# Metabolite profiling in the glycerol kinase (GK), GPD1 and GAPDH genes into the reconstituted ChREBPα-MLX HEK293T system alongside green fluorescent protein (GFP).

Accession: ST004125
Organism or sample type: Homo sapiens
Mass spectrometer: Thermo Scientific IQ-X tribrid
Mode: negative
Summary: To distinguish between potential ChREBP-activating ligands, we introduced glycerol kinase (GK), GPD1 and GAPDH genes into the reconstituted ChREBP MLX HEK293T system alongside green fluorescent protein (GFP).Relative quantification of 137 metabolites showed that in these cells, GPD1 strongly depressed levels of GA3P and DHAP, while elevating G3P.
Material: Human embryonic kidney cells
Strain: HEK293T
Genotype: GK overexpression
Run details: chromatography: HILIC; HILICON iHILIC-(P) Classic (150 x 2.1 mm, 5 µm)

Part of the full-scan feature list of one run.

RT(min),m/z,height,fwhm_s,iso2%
8.41,189.040,2.9e4,7,-
8.41,233.078,2.8e4,12,-
8.41,130.998,2.7e4,7,-
8.41,271.984,2.4e4,6,-
8.41,670.055,2.3e4,7,-
8.41,288.006,2.1e4,12,-
8.41,517.111,1.9e4,10,-
8.41,327.951,1.8e4,7,-
8.44,246.062,1.3e5,8,-
8.44,210.008,1.0e5,7,-
8.44,484.073,4.7e4,7,-
8.44,191.020,4.3e4,12,-
8.44,158.082,4.2e4,9,-
8.44,260.089,4.0e4,14,-
8.44,228.051,2.6e4,8,-
8.44,440.047,2.2e4,8,-
8.46,399.010,5.7e4,6,-
8.46,519.041,5.4e4,6,-
8.46,322.045,3.2e4,9,-
8.46,280.104,2.5e4,8,-
8.46,148.991,2.2e4,6,-
8.46,298.070,2.1e4,6,-
8.46,824.175,1.7e4,6,-
8.46,170.997,1.5e4,11,-
8.46,345.961,1.5e4,8,-
8.49,164.986,1.0e5,8,-
8.49,326.989,9.6e4,8,-
8.49,308.005,9.0e4,6,-
8.49,275.125,4.2e4,6,-
8.49,196.895,3.9e4,6,-
8.49,388.065,3.4e4,5,-
8.49,163.025,2.6e4,8,-
8.49,371.015,2.6e4,6,-
8.49,154.975,1.6e4,6,-
8.49,138.980,1.6e4,8,-
8.49,290.088,1.3e4,8,-
8.51,314.905,9.7e4,9,-
8.51,405.982,8.7e4,6,-
8.51,216.928,7.6e4,5,-
8.51,280.036,6.9e4,6,-
8.51,198.918,4.2e4,6,-
8.51,118.952,4.2e4,6,-
8.51,268.983,4.0e4,6,-
8.51,96.966,3.6e4,27,-
8.51,219.062,2.5e4,8,-
8.51,399.046,2.2e4,8,-
8.51,711.116,1.9e4,6,-
8.51,497.101,1.8e4,6,-
8.51,378.012,1.6e4,8,-
8.54,512.822,1.3e5,12,-
8.54,414.846,1.1e5,11,-
8.54,254.913,7.4e4,9,-
8.54,330.879,7.3e4,11,-
8.54,398.886,6.8e4,11,-
8.54,428.856,6.4e4,11,-
8.54,334.879,5.6e4,9,-
8.54,232.902,4.8e4,12,-
8.54,412.882,4.1e4,9,-
8.54,176.929,3.3e4,8,-
8.54,475.989,2.7e4,9,-
8.54,294.928,2.4e4,9,-
8.54,467.091,2.4e4,6,-
8.54,220.884,2.4e4,8,-
8.54,496.863,2.3e4,8,-
8.54,610.799,2.1e4,11,-
8.54,140.917,1.9e4,11,-
8.54,397.889,1.7e4,9,-
8.54,404.053,1.3e4,17,-
8.54,573.966,1.3e4,6,-
8.57,390.900,6.9e4,9,-
8.57,194.938,5.7e4,9,-
8.57,347.040,2.8e4,9,-
8.57,488.877,1.9e4,8,-
8.57,445.016,1.8e4,8,-
8.57,526.832,1.6e4,9,-
8.57,412.869,1.6e4,9,-
8.59,78.960,1.3e5,8,-
8.59,140.977,3.8e4,12,-
8.59,134.943,3.6e4,9,-
8.59,236.903,1.9e4,11,-
8.59,611.144,1.6e4,15,-
8.59,398.955,1.4e4,6,-
8.62,71.014,1.6e5,8,-
8.62,346.056,1.0e5,8,-
8.62,239.077,9.1e4,9,-
8.62,174.947,8.8e4,22,-
8.62,158.925,6.9e4,11,-
8.62,215.033,6.5e4,8,-
8.62,621.975,5.4e4,8,-
8.62,285.019,4.2e4,12,-
8.62,246.073,4.1e4,11,-
8.62,72.993,3.8e4,8,-
8.62,80.963,3.8e4,8,-
8.62,141.019,3.1e4,9,-
8.62,159.030,3.1e4,8,-
8.62,643.947,2.8e4,6,-
8.62,99.009,2.7e4,14,-
8.62,97.974,2.3e4,9,-
8.62,359.119,2.2e4,6,-
8.62,217.030,2.2e4,8,-
8.62,106.505,2.1e4,8,-
8.62,106.507,1.9e4,8,-
8.62,290.967,1.8e4,8,-
8.62,760.087,1.7e4,6,-
8.62,212.980,1.4e4,6,-
8.62,283.511,1.3e4,8,-
8.62,187.001,1.3e4,12,-
8.62,284.022,1.2e4,9,-
8.62,741.923,1.2e4,6,-
8.64,231.027,8.7e4,6,-
8.64,207.044,6.5e4,8,-
8.64,853.050,6.2e4,8,-
8.64,117.019,6.1e4,9,-
8.64,321.063,4.7e4,12,-
8.64,140.012,3.6e4,8,-
8.64,329.004,2.5e4,8,-
8.64,659.931,2.4e4,8,-
8.64,561.954,2.3e4,9,-
8.64,230.991,2.0e4,8,-
8.64,159.011,1.9e4,8,-
8.64,225.062,1.9e4,9,-
8.64,205.052,1.8e4,12,-
8.64,545.968,1.4e4,4,-
8.64,294.994,1.4e4,6,-
8.64,320.067,1.3e4,12,-
8.64,400.956,1.3e4,15,-
8.67,326.989,7.5e4,8,-
8.67,238.977,5.5e4,11,-
8.67,237.981,1.4e4,9,-
8.69,229.012,1.7e5,9,-
8.72,261.109,7.8e4,6,-
8.72,371.019,2.4e4,6,-
8.72,243.098,2.1e4,6,-
8.72,89.021,2.0e4,12,-
8.72,420.021,1.4e4,6,-
8.72,182.997,1.2e4,9,-
8.74,101.024,2.0e5,67,-
8.74,196.895,1.9e5,8,-
8.74,152.986,1.9e5,8,-
8.74,203.067,1.7e5,9,-
8.74,266.967,1.0e5,11,-
8.74,216.981,9.3e4,8,-
8.74,322.044,6.4e4,9,-
8.74,268.997,3.8e4,9,-
8.74,149.009,3.4e4,8,-
8.74,302.979,3.4e4,14,-
8.74,96.961,2.8e4,11,-
8.74,197.895,2.1e4,8,-
8.74,198.992,2.0e4,8,-
8.77,265.148,7.3e4,13,-
8.77,80.965,5.3e4,14,-
8.77,268.916,3.7e4,8,-
8.77,200.986,3.0e4,9,-
8.77,170.997,2.5e4,13,-
8.77,303.049,2.3e4,8,-
8.77,167.997,1.7e4,8,-
8.77,416.060,1.6e4,8,-
8.77,122.976,1.3e4,8,-
8.77,463.168,1.2e4,9,-
8.80,356.999,1.5e5,8,-
8.80,228.051,1.0e5,11,-
8.80,429.020,8.1e4,8,-
8.80,338.988,6.0e4,8,-
8.80,485.101,5.2e4,8,-
8.80,118.952,3.2e4,14,-
8.80,187.042,2.9e4,11,-
8.80,96.960,2.9e4,14,-
8.80,134.925,2.8e4,19,-
8.80,317.058,1.4e4,6,-
8.82,158.082,1.3e5,11,-
8.82,202.072,1.3e5,11,-
8.82,519.051,9.9e4,8,-
8.82,358.947,3.8e4,6,-
8.82,339.123,3.0e4,6,-
8.82,643.142,2.6e4,6,-
8.82,164.986,1.3e4,8,-
8.85,112.986,1.5e5,19,-
8.85,112.040,9.4e4,41,-
8.85,225.985,3.8e4,8,-
8.85,261.038,3.0e4,8,-
8.85,148.044,2.8e4,11,-
8.85,266.088,2.6e4,8,-
8.85,275.088,2.0e4,9,-
8.85,136.007,1.3e4,6,-
8.85,257.078,1.3e4,6,-
8.85,226.996,1.3e4,6,-
8.87,241.012,4.5e4,9,-
8.90,454.571,3.7e4,9,-
8.90,174.041,2.9e4,9,-
8.90,476.047,1.3e4,6,-
8.93,145.062,7.7e4,35,-
8.93,243.042,7.2e4,9,-
8.93,449.152,5.3e4,8,-
8.93,481.087,5.1e4,14,-
8.93,147.030,4.5e4,16,-
8.93,86.025,4.1e4,12,-
8.93,356.993,3.0e4,8,-
8.93,465.109,2.5e4,8,-
8.93,341.019,2.5e4,9,-
8.93,443.127,2.4e4,6,-
8.93,910.149,2.2e4,9,-
8.93,286.015,1.9e4,9,-
8.93,365.120,1.8e4,8,-
8.95,259.016,9.7e4,8,-
8.95,188.056,7.4e4,6,-
8.95,221.050,4.9e4,9,-
8.95,535.037,4.3e4,8,-
8.95,179.020,4.0e4,8,-
8.95,391.058,3.6e4,6,-
8.95,258.038,2.6e4,12,-
8.95,445.053,2.2e4,6,-
8.95,358.125,1.5e4,8,-
8.95,294.083,1.4e4,6,-
8.95,170.046,1.3e4,6,-
8.95,260.125,1.3e4,6,-
8.98,489.993,6.9e4,9,-
8.98,511.962,1.4e4,9,-
9.00,478.096,6.0e4,8,-
9.00,270.038,4.9e4,11,-
9.00,476.074,1.7e4,6,-
9.03,241.059,1.3e5,8,-
9.03,246.968,8.9e4,8,-
9.03,150.980,4.9e4,9,-
9.03,268.916,4.0e4,6,-
9.03,459.031,2.7e4,8,-
9.03,228.957,2.7e4,8,-
9.03,429.020,2.6e4,6,-
9.03,266.967,2.4e4,8,-
9.03,324.945,2.4e4,6,-
9.03,274.141,1.4e4,16,-
9.06,282.020,1.7e5,8,-
9.06,319.043,1.2e5,22,-
9.06,345.034,1.0e5,8,-
9.06,325.071,6.7e4,6,-
9.06,603.003,5.4e4,9,-
9.06,700.980,2.6e4,11,-
9.06,282.522,2.6e4,8,-
9.06,435.145,2.5e4,6,-
9.06,591.044,1.9e4,9,-
9.06,326.934,1.5e4,6,-
9.06,351.104,1.5e4,9,-
9.06,141.261,1.5e4,9,-
9.08,587.029,3.4e4,9,-
9.08,89.021,1.7e4,16,-
9.14,98.967,1.6e5,53,-
9.14,265.148,1.2e5,14,4
9.14,205.035,9.9e4,8,-
9.14,80.965,9.9e4,19,-
9.14,102.056,8.8e4,64,-
9.14,502.951,6.8e4,6,15
9.14,75.009,6.5e4,16,-
9.14,116.035,5.3e4,64,-
9.14,200.986,4.7e4,13,-
9.14,150.971,4.4e4,6,-
9.14,250.972,4.2e4,6,-
9.14,441.191,3.5e4,8,-
9.14,170.996,3.4e4,22,-
9.14,209.030,3.1e4,6,-
9.14,125.024,3.0e4,13,-
9.14,314.055,2.9e4,6,-
9.14,401.015,2.5e4,6,-
9.14,158.009,2.4e4,14,-
9.14,275.088,1.7e4,8,-
9.14,118.992,1.7e4,41,-
9.14,184.002,1.4e4,8,-
9.14,145.051,1.3e4,20,-
9.16,118.999,1.8e5,9,-
9.16,316.026,9.9e4,8,-
9.16,154.965,6.8e4,17,-
9.16,116.900,2.0e4,44,-
9.19,386.016,1.6e4,9,-
9.21,165.019,4.8e4,39,-
9.21,95.980,4.6e4,54,-
9.21,289.115,3.9e4,6,-
9.21,96.977,2.4e4,23,-
9.21,330.059,2.2e4,8,-
9.21,72.970,2.1e4,16,-
9.21,103.999,2.0e4,24,-
9.24,194.906,1.2e5,11,-
9.24,536.068,6.9e4,6,-
9.24,116.928,3.7e4,19,-
9.24,272.883,2.7e4,8,-
9.24,172.958,2.5e4,24,-
9.24,195.906,1.8e4,11,-
9.24,103.040,1.8e4,59,-
9.27,191.020,1.3e5,41,-
9.27,91.030,5.1e4,58,-
9.27,100.986,3.5e4,37,-
9.27,424.076,2.0e4,8,-
9.27,92.025,1.6e4,8,-
9.27,110.036,1.5e4,32,-
9.27,90.010,1.3e4,21,-
9.29,109.041,5.0e4,8,-
9.29,83.025,4.0e4,6,-
9.32,248.973,2.1e5,8,-
9.32,371.925,1.0e5,6,-
9.32,545.006,6.4e4,6,-
9.32,196.895,5.2e4,19,-
9.32,134.895,4.6e4,13,-
9.32,369.976,2.0e4,10,-
9.32,309.955,1.8e4,8,-
9.32,136.892,1.7e4,11,-
9.32,441.997,1.7e4,6,-
9.34,532.029,4.7e4,6,-
9.34,219.562,4.7e4,8,-
9.34,250.972,3.4e4,9,-
9.34,440.132,3.2e4,9,-
9.34,358.947,2.4e4,6,-
9.34,323.028,1.7e4,9,-
9.34,425.080,1.5e4,9,-
9.37,131.046,8.9e4,6,-
9.37,519.051,2.6e4,6,-
9.37,356.999,2.2e4,9,-
9.37,152.002,2.0e4,6,-
9.40,89.027,9.4e4,18,-
9.40,325.071,7.9e4,9,-
9.40,766.017,3.1e4,8,-
9.40,479.091,2.2e4,5,-
9.40,94.030,1.8e4,58,-
9.42,317.099,1.8e5,8,-
9.42,275.088,7.8e4,9,-
9.42,333.094,4.6e4,6,-
9.45,252.490,2.0e5,6,-
9.45,308.978,2.0e5,6,-
9.45,264.976,1.9e5,6,-
9.45,293.486,1.9e5,6,-
9.45,563.934,1.8e5,6,26
9.45,271.464,1.8e5,6,-
9.45,567.937,1.8e5,6,35
9.45,90.971,1.8e5,7,-
9.45,74.994,1.8e5,7,-
9.45,138.971,1.6e5,7,-
9.45,87.009,1.5e5,67,-
9.45,126.496,1.5e5,6,-
9.45,538.944,1.5e5,6,-
9.45,102.020,1.4e5,61,-
9.45,308.491,1.4e5,6,-
9.45,546.933,1.4e5,6,-
9.45,346.056,1.3e5,15,-
9.45,565.913,1.3e5,6,28
9.45,609.087,1.2e5,6,-
9.45,126.499,1.2e5,6,-
9.45,573.963,1.2e5,6,-
9.45,576.946,1.1e5,6,-
9.45,126.905,1.1e5,42,-
9.45,617.989,1.1e5,6,-
9.45,270.812,1.0e5,6,-
9.45,549.938,1.0e5,6,-
9.45,789.445,1.0e5,6,-
9.45,255.233,9.8e4,9,-
9.45,539.943,9.8e4,4,-
9.45,157.062,9.8e4,20,-
9.45,312.464,9.6e4,6,-
9.45,142.051,9.5e4,58,-
9.45,282.462,9.1e4,6,-
9.45,131.989,8.0e4,6,-
9.45,126.031,7.7e4,56,-
9.45,276.980,7.6e4,6,-
9.45,574.959,7.5e4,6,-
9.45,278.871,7.5e4,6,-
9.45,131.992,7.2e4,6,-
9.45,800.430,6.6e4,6,-
9.45,631.057,6.6e4,6,-
9.45,164.072,6.5e4,20,-
9.45,88.004,6.4e4,9,-
9.45,770.022,6.2e4,6,-
9.45,212.075,6.1e4,7,-
9.45,260.861,6.0e4,6,-
9.45,211.001,6.0e4,8,-
9.45,565.959,5.9e4,6,-
9.45,583.914,5.8e4,4,-
9.45,127.051,5.8e4,56,-
9.45,100.040,5.1e4,58,-
9.45,787.986,5.1e4,6,-
9.45,158.925,5.0e4,6,-
9.45,286.976,4.9e4,4,-
9.45,561.945,4.9e4,6,-
9.45,586.943,4.8e4,4,-
9.45,84.009,4.8e4,9,-
9.45,73.029,4.7e4,8,-
9.45,466.001,4.6e4,4,-
9.45,194.022,4.6e4,14,-
9.45,370.934,4.6e4,6,-
9.45,476.990,4.5e4,4,-
9.45,93.034,4.0e4,18,-
9.45,513.975,3.9e4,6,-
9.45,209.030,3.9e4,9,-
9.45,101.061,3.9e4,8,-
9.45,748.054,3.7e4,6,-
9.45,465.476,3.6e4,8,-
9.45,148.040,3.6e4,20,-
9.45,99.989,3.6e4,9,-
9.45,71.014,3.5e4,9,-
9.45,408.010,3.4e4,6,-
9.45,76.991,3.3e4,8,-
9.45,293.987,3.3e4,7,-
9.45,830.444,3.2e4,6,-
9.45,180.066,3.2e4,11,-
9.45,123.045,3.1e4,20,-
9.45,162.982,3.1e4,20,-
